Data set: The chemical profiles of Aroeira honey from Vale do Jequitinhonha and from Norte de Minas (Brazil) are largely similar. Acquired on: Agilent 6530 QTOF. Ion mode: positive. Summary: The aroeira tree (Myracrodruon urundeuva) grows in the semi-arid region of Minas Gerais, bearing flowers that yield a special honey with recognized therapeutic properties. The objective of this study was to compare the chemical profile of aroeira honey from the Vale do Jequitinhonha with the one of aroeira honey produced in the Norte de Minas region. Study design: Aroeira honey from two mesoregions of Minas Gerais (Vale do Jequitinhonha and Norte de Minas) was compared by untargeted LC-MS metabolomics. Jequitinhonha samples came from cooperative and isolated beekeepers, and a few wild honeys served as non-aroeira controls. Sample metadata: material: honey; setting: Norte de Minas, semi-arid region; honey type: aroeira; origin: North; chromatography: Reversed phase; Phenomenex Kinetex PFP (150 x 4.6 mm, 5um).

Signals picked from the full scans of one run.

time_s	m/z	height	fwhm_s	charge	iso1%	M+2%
476	327.134	8.2e3	4	1	28	-
477	106.066	6.2e3	9	-	-	-
477	137.060	4.6e5	4	1	9	1
477	150.091	4.5e5	4	1	10	1
477	179.070	2.8e5	4	1	11	2
477	135.079	7.1e4	4	1	10	-
477	196.097	3.1e4	4	1	15	-
477	105.070	2.1e4	4	-	-	-
477	119.072	1.1e4	4	-	-	-
477	118.041	1.0e4	4	-	-	-
477	123.080	9.8e3	4	1	12	-
477	107.049	5.4e3	4	-	-	-
478	133.065	1.4e5	4	1	11	-
478	109.065	8.6e4	4	1	9	-
478	161.059	5.7e4	4	1	11	-
478	121.064	2.7e4	5	1	12	-
478	118.065	2.5e4	4	-	-	-
478	103.055	8.9e3	4	-	-	-
478	108.056	7.2e3	4	-	-	-
478	240.061	6.2e3	5	1	25	-
478	360.106	6.6e3	5	1	23	-
481	254.093	9.3e3	3	1	13	-
482	529.153	2.0e4	4	1	23	7
482	272.092	1.0e4	4	1	17	-
482	309.097	5.4e3	8	-	-	-
484	192.101	6.2e3	5	-	-	-
486	367.100	1.3e4	8	-	-	-
487	132.044	7.1e3	4	-	-	-
489	257.091	5.7e3	4	-	-	-
490	106.065	8.0e3	5	-	-	-
490	302.144	5.9e3	7	-	-	-
490	327.134	5.9e3	4	-	-	-
490	201.103	5.6e3	4	-	-	-
492	371.168	5.3e3	5	1	19	-
494	389.178	1.5e4	4	1	22	-
494	389.131	7.7e3	7	-	-	-
494	188.070	6.5e3	7	-	-	-
495	367.150	8.7e4	7	1	20	3
495	349.139	8.7e4	7	1	19	3
495	144.080	8.9e3	18	-	-	-
496	229.097	9.6e3	7	1	19	-
496	324.163	6.5e3	12	-	-	-
496	146.060	5.5e3	5	1	13	-
496	299.103	2.9e4	4	1	18	-
498	190.122	1.6e4	6	1	20	-
498	236.128	1.1e4	6	1	22	-
499	323.160	3.0e4	13	-	-	-
501	265.108	1.3e4	4	-	-	-
502	345.144	7.2e3	4	1	23	-
502	121.051	7.0e3	30	-	-	-
505	305.153	2.8e4	12	-	-	-
506	227.125	1.2e4	4	1	12	-
507	190.122	8.0e3	4	-	-	-
509	371.167	1.2e4	4	1	16	-
509	317.113	1.0e4	7	1	22	-
510	319.130	1.9e4	4	1	22	7
511	299.103	1.9e4	4	1	20	-
512	331.129	7.7e3	4	-	-	-
515	144.080	2.4e5	4	1	11	-
515	170.060	5.0e4	4	1	14	1
515	130.065	3.2e4	4	1	13	-
515	243.044	9.3e3	5	-	-	-
515	249.061	6.0e3	6	-	-	-
515	188.071	8.3e5	4	1	13	1
515	146.060	2.5e5	4	1	10	1
515	159.091	8.6e4	4	1	13	-
515	132.080	8.4e4	4	1	10	-
515	118.065	7.4e4	4	1	10	-
515	143.072	4.7e4	4	-	-	-
515	142.065	2.2e4	4	-	-	-
515	205.097	2.1e4	4	1	14	-
515	389.178	1.4e4	6	1	18	-
515	117.060	1.4e4	3	-	-	-
515	345.144	1.3e4	4	1	27	-
515	115.054	1.1e4	4	-	-	-
515	160.076	1.0e4	5	1	14	-
515	227.079	5.9e3	5	1	17	-
516	190.122	7.7e3	4	1	14	-
516	373.184	9.3e3	4	1	16	-
517	120.080	1.2e4	4	1	15	-
517	227.126	1.1e4	5	1	6	-
518	353.121	5.8e3	6	1	24	-
519	317.114	9.7e3	5	1	23	-
519	331.129	1.1e4	5	1	24	-
520	384.155	1.2e4	4	1	29	-
520	324.134	1.0e4	4	1	20	-
522	256.107	5.7e3	4	-	-	-
522	121.051	6.6e3	14	-	-	-
523	106.065	5.3e3	5	-	-	-
524	289.118	1.6e5	4	1	15	2
524	259.108	1.0e4	4	1	24	-
526	293.099	1.2e4	5	1	16	-
527	266.128	6.9e3	4	1	23	-
529	227.125	9.2e4	4	1	10	-
530	371.167	2.6e4	6	1	18	-
530	425.148	1.4e4	3	1	22	6
531	121.063	6.5e3	10	-	-	-
531	233.029	1.1e4	7	-	-	-
531	236.984	6.0e3	5	-	-	-
531	425.052	5.5e3	5	1	21	-
532	137.060	1.6e5	5	1	9	1
532	165.054	8.2e4	5	1	11	-
532	585.128	4.3e4	4	1	30	9
532	385.059	2.7e4	5	1	18	4
532	227.029	1.6e4	6	-	-	-
532	170.031	1.3e4	4	2	26	-
532	567.118	1.1e4	4	1	36	-
532	607.110	6.7e3	5	1	46	15
532	401.032	6.3e3	5	1	28	33
532	403.070	6.1e3	5	1	25	-
532	208.989	5.5e3	6	-	-	-
532	109.065	9.3e4	5	1	8	-
532	187.036	2.2e4	5	1	12	8
532	184.028	1.5e4	5	2	23	-
532	102.004	1.4e4	6	-	-	-
532	221.012	1.3e4	7	-	-	-
532	144.996	7.8e3	7	-	-	-
532	373.184	6.3e3	4	1	23	-
532	135.044	6.3e3	7	-	-	-
532	203.053	6.2e3	21	-	-	-
533	188.985	8.7e3	6	1	12	-
533	159.041	6.0e3	6	-	-	-
533	249.007	2.4e4	8	1	13	6
533	499.143	6.2e3	4	1	23	-
534	289.126	1.5e4	6	1	17	-
534	285.124	6.5e3	4	-	-	-
534	144.080	1.0e5	4	1	12	-
534	303.134	4.1e4	4	1	20	-
534	132.081	3.7e4	4	1	13	-
535	293.100	8.4e3	3	1	20	-
535	130.065	5.8e3	4	1	18	-
536	293.099	7.2e3	4	1	24	-
537	349.183	2.3e4	4	1	19	-
539	146.060	5.9e5	4	1	9	1
540	211.130	5.3e4	4	1	13	-
540	227.125	2.1e4	6	1	14	-
540	273.101	1.1e4	4	1	17	-
540	451.213	8.5e3	3	1	22	29
540	135.117	6.5e3	5	-	-	-
540	153.128	5.4e3	5	-	-	-
542	130.159	5.1e4	14	-	-	-
542	209.114	8.2e3	4	1	12	-
543	333.143	5.6e3	5	-	-	-
544	121.051	6.2e3	8	-	-	-
544	131.162	5.8e3	14	-	-	-
546	303.134	4.4e4	4	1	21	-
546	285.123	5.4e3	4	-	-	-
550	373.183	2.6e4	4	1	18	-
550	227.125	2.2e4	4	1	13	-
550	244.097	6.3e3	4	1	23	-
551	195.156	6.6e3	7	-	-	-
551	435.236	2.3e4	6	1	38	53
551	445.265	7.8e3	5	1	38	21
551	478.232	6.0e3	4	1	25	-
551	255.091	5.7e3	4	1	25	-
552	211.130	2.2e5	5	1	11	2
552	451.214	1.8e5	4	1	21	31
552	273.101	5.3e4	4	1	14	3
552	461.242	4.8e4	4	1	27	6
552	135.116	2.9e4	4	1	14	-
552	153.127	2.5e4	4	1	13	-
552	190.111	2.3e4	3	2	21	-
552	263.072	2.2e4	4	1	14	33
552	209.085	1.7e4	4	1	14	-
552	467.188	1.5e4	4	-	-	-
552	257.123	1.4e4	5	1	29	18
552	107.085	1.3e4	4	1	13	-
552	513.213	1.3e4	4	1	28	-
552	321.031	1.1e4	3	1	10	67
552	127.006	1.0e4	4	-	-	-
552	181.106	7.9e3	4	2	29	-
552	325.072	7.4e3	4	1	14	-
552	561.113	5.7e3	3	1	30	104
552	247.095	5.7e3	6	-	-	-
552	455.210	5.6e3	4	1	25	35
552	172.101	5.6e3	4	2	26	-
552	199.116	5.5e3	4	2	25	-
552	208.122	5.4e3	4	-	-	-
552	509.172	5.3e3	3	1	31	72
552	279.045	8.0e3	4	-	-	-
552	469.187	6.2e3	4	1	20	21
554	301.138	3.5e4	23	1	17	9
554	229.096	1.0e4	4	1	18	-
555	225.110	2.8e4	4	1	11	-
557	209.115	3.1e4	4	1	12	-
561	265.003	5.3e3	6	-	-	-
561	135.044	1.1e5	5	1	7	-
561	144.080	2.1e4	4	1	13	-
561	225.014	1.6e4	5	1	11	-
561	194.974	8.9e3	5	1	14	10
561	218.997	7.8e3	5	-	-	-
561	399.042	6.4e3	4	-	-	-
562	191.002	5.5e3	5	1	19	-
562	379.101	5.5e3	4	1	20	-
564	373.182	6.9e3	5	1	22	-
565	393.210	1.9e4	4	1	21	5
567	323.110	1.3e4	4	1	17	-
568	333.150	1.7e4	5	1	19	-
569	287.139	1.5e4	4	1	17	-
570	409.184	1.4e4	4	1	22	-
571	272.091	2.6e4	4	1	29	-
571	333.111	1.2e4	14	1	26	-
574	135.044	1.2e4	5	1	12	-
574	323.110	9.6e3	4	-	-	-
574	152.070	5.8e3	4	-	-	-
574	473.192	5.7e3	8	1	28	-
574	109.065	5.3e3	5	-	-	-
575	144.044	2.9e4	5	1	11	-
575	190.049	1.6e4	4	1	14	-
578	144.080	5.0e4	4	1	13	-
578	457.197	1.2e4	13	1	31	7
578	146.059	1.1e4	4	1	12	-
579	289.162	5.3e3	9	-	-	-
581	144.174	2.7e4	11	1	11	-
582	171.090	1.0e4	5	1	14	-
582	199.086	1.1e4	4	1	15	-
582	181.075	7.0e3	4	1	16	-
583	169.075	1.8e5	5	1	12	-
583	309.123	1.9e4	4	1	22	-
587	513.158	7.0e3	4	1	30	11
587	283.107	1.8e4	41	-	-	-
588	371.167	1.5e4	4	1	20	-
589	437.235	1.7e4	4	1	21	-
589	351.104	4.5e4	10	1	18	5
589	121.063	2.2e4	6	1	14	-
589	311.112	6.4e3	5	1	20	-
590	243.112	1.1e4	4	1	12	-
590	195.091	5.3e3	4	1	16	-
591	384.155	1.6e4	4	1	27	6
593	457.197	1.4e4	5	1	32	7
593	273.123	7.2e3	4	1	25	-
594	339.133	4.5e4	4	1	21	4
594	513.157	5.3e3	4	1	24	-
595	174.054	1.3e4	4	1	13	-
596	377.177	1.4e4	4	1	19	-
596	209.116	9.2e3	6	-	-	-
596	249.109	1.8e4	5	1	16	4
596	499.141	7.2e3	4	1	24	-
596	149.095	5.9e3	5	-	-	-
596	131.084	5.5e3	5	1	17	-
597	106.064	5.9e3	13	-	-	-
598	337.089	7.0e3	4	1	20	-
600	295.143	4.2e4	4	1	22	-
601	324.123	2.2e4	4	1	22	5
601	158.059	1.6e4	4	-	-	-
601	159.066	9.4e3	4	-	-	-
601	307.143	8.5e3	6	-	-	-
601	130.064	8.5e3	18	1	15	-
602	317.120	1.2e4	4	1	16	-
605	397.139	1.2e4	4	1	30	8
605	170.056	1.7e4	4	1	12	-
606	121.063	2.2e4	8	1	13	-
606	271.085	1.1e4	4	-	-	-
606	209.114	6.1e3	5	-	-	-
606	367.129	5.7e3	5	-	-	-
606	355.172	8.9e3	4	1	22	-
607	175.085	9.3e3	4	1	13	-
607	383.096	5.3e3	4	1	21	-
607	339.134	8.6e5	4	1	22	3
607	361.115	2.7e4	4	1	24	5
607	293.127	1.2e4	4	1	27	-
607	194.080	7.8e3	4	1	16	-
608	351.104	4.7e4	8	1	18	-
608	311.111	6.3e3	8	1	23	-
609	481.261	1.5e4	4	1	23	7
609	120.080	1.3e4	5	-	-	-
610	314.127	6.5e3	4	-	-	-
612	309.158	7.5e3	4	1	21	-
613	371.167	1.5e4	6	1	20	-
613	333.104	2.3e4	31	-	-	-
616	211.129	1.9e4	4	1	11	-
616	420.154	7.5e3	4	1	28	-
616	334.113	5.4e3	3	-	-	-
617	337.089	1.4e4	6	1	19	-
617	172.038	1.2e4	4	1	12	-
617	324.122	1.9e4	4	1	23	7
617	158.059	1.5e4	5	-	-	-
617	149.095	6.9e3	5	1	17	-
617	135.043	6.0e3	9	-	-	-
618	247.129	1.6e4	4	1	16	-
618	207.136	1.5e4	4	1	15	-
618	123.080	9.3e3	4	1	13	-
618	159.066	7.0e3	4	-	-	-
619	421.203	1.1e4	4	1	21	-
620	121.063	2.0e4	4	1	12	-
620	356.110	5.7e3	4	1	35	-
621	226.096	1.3e4	3	1	20	11
622	367.128	5.7e3	4	1	26	-
623	213.101	1.3e4	4	1	17	-
623	195.090	9.2e3	4	1	23	-
624	283.106	8.5e3	5	1	25	-
625	149.094	5.7e3	5	-	-	-
626	207.137	1.1e4	7	1	19	-
628	525.288	1.1e4	4	1	30	9
628	183.090	6.9e3	8	-	-	-
629	247.129	1.1e4	8	1	24	-
629	213.042	8.4e3	6	-	-	-
629	361.146	8.5e3	5	1	19	-
630	116.106	9.8e4	10	1	8	-
631	209.114	7.4e3	9	-	-	-
635	477.201	7.0e3	6	1	36	-
636	239.087	8.7e3	6	1	20	-
637	339.132	5.8e3	5	1	26	-
638	205.014	2.7e4	4	1	12	-
638	355.101	8.7e3	4	1	37	21
638	235.043	6.3e3	3	1	24	-
639	121.062	1.7e5	4	1	8	-
639	149.057	3.8e4	4	1	13	-
639	251.020	1.9e4	4	1	16	-
639	186.041	1.2e4	3	2	31	-
639	465.228	8.4e3	4	1	22	-
639	109.062	7.8e3	5	-	-	-
639	407.054	7.7e3	3	1	23	-
639	371.077	6.4e3	4	1	23	-
639	355.170	1.1e4	11	-	-	-
643	569.313	7.9e3	5	1	31	-
643	314.126	2.3e4	4	-	-	-
643	189.019	1.8e4	4	1	9	-
643	137.056	1.1e4	5	1	9	-
643	369.143	7.6e3	4	1	25	-
643	133.062	6.8e3	6	-	-	-
643	219.058	5.9e3	4	1	12	-
643	383.122	5.6e3	4	1	32	-
644	241.041	1.2e4	5	1	14	-
644	235.024	1.2e4	5	1	16	-
644	431.099	1.1e4	3	1	23	-
644	207.029	6.0e3	5	-	-	-
644	223.002	6.0e3	4	-	-	-
644	281.031	5.9e3	4	1	18	-
645	315.131	7.8e3	6	-	-	-
645	317.154	7.0e3	8	1	22	-
646	283.105	1.8e4	4	1	17	-
646	118.062	6.4e3	4	1	12	-
647	130.062	1.8e4	4	1	15	-
647	363.130	6.6e3	4	1	22	-
650	205.119	7.7e3	4	1	21	-
651	223.129	3.2e4	4	1	14	-
651	245.111	1.1e4	4	1	18	-
651	121.057	7.9e3	5	-	-	-
651	405.171	6.2e3	4	1	21	-
654	243.117	6.7e3	12	-	-	-
655	455.179	1.4e4	5	1	29	-
655	121.048	5.8e3	26	-	-	-
656	509.254	7.1e3	4	1	23	-
657	385.144	1.5e4	10	1	19	-
659	303.117	7.9e4	4	1	16	3
659	123.077	2.0e4	4	1	12	-
659	165.087	1.2e4	4	1	20	-
659	263.124	7.7e3	4	1	18	-
659	319.082	6.3e3	4	1	25	10
665	487.213	2.5e4	4	1	24	6
665	397.136	8.2e3	4	1	18	-
667	385.144	1.7e4	8	1	22	-
667	369.140	1.3e4	5	1	21	-
668	185.111	1.5e4	6	1	10	-
670	273.164	1.0e4	10	1	21	-
671	683.324	1.6e4	3	1	36	9
671	369.130	9.6e3	4	-	-	-
671	353.154	5.4e4	5	1	18	4
671	362.215	5.8e3	5	1	32	-
672	293.125	1.7e4	5	1	20	-
672	267.059	5.8e3	45	-	-	-
673	501.185	1.4e4	6	1	27	-
673	387.159	9.9e3	6	1	25	9
676	107.070	6.2e3	87	-	-	-
676	106.062	6.1e3	10	-	-	-
676	144.040	5.6e3	5	-	-	-
681	355.169	5.3e4	5	1	17	3
682	455.178	1.5e4	5	1	25	-
684	251.017	2.3e4	5	1	12	-
684	371.160	1.8e4	7	1	22	-
684	387.157	1.0e4	4	1	27	-
684	246.038	7.0e3	5	1	19	-
685	121.059	2.2e5	5	1	9	-
685	371.075	1.2e5	4	1	19	5
685	205.011	8.1e4	5	1	10	2
685	355.097	4.1e4	4	1	29	20
685	230.060	1.7e4	5	1	25	19
685	393.057	1.6e4	4	1	18	-
685	537.139	1.1e4	4	1	27	9
685	211.028	9.4e3	5	-	-	-
685	262.010	8.1e3	5	1	21	-
685	375.141	1.3e4	4	1	22	14
685	193.114	1.1e4	5	1	16	-
685	413.262	9.0e3	9	-	-	-
685	235.039	8.1e3	4	1	27	29
685	387.047	7.7e3	4	1	27	18
685	130.059	7.2e3	5	1	17	-
685	377.081	5.3e3	4	-	-	-
687	265.091	1.2e4	5	1	23	-
689	218.204	7.4e3	4	1	19	-
689	118.059	3.8e5	4	1	9	-
689	146.053	1.7e5	4	1	11	1
689	117.051	2.9e4	4	-	-	-
690	281.168	1.5e4	5	1	18	-
693	314.132	4.5e4	4	1	23	5
693	268.126	1.8e4	4	1	25	-
693	296.122	5.6e3	5	1	30	-
694	209.041	1.1e4	5	1	11	-
694	139.000	9.6e3	6	1	9	-
